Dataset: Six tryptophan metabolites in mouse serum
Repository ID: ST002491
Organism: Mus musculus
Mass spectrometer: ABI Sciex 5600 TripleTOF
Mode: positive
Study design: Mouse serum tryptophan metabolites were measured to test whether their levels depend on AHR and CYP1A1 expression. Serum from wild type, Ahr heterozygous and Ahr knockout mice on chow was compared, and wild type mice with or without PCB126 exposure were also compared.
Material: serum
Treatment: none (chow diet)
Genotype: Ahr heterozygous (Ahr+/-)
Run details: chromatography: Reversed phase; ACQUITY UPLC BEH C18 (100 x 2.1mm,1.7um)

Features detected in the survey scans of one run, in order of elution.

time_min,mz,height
15.15,844.5277,5.9e2
15.15,864.6391,5.2e2
15.15,786.1070,5.0e2
15.15,803.6162,5.0e2
15.15,718.4616,4.9e2
15.15,798.5596,4.8e2
15.15,734.4849,4.0e2
15.15,925.7002,3.9e2
15.15,846.5479,3.5e2
15.15,78.9985,2.0e2
15.20,758.5688,7.0e2
15.20,648.4362,7.0e2
15.20,381.3501,6.9e2
15.20,698.4366,6.3e2
15.20,686.4322,6.2e2
15.20,910.5232,6.0e2
15.20,860.5981,6.0e2
15.20,399.2519,5.1e2
15.20,650.9228,4.5e2
15.20,886.5381,4.1e2
15.20,343.2243,3.8e2
15.20,250.1772,3.5e2
15.20,351.2818,3.4e2
15.20,353.1596,3.1e2
15.20,467.3719,2.7e2
15.20,372.3069,2.6e2
15.24,663.4412,9.3e2
15.24,805.5557,6.9e2
15.24,685.4366,5.9e2
15.24,664.4359,4.7e2
15.24,386.3352,3.3e2
15.24,661.5281,3.2e2
15.28,620.3895,9.3e2
15.28,862.5490,4.2e2
15.28,866.5673,3.8e2
15.28,378.3235,2.5e2
15.28,85.9405,2.2e2
15.33,594.4462,8.3e2
15.33,375.2491,4.2e2
15.33,838.5522,3.8e2
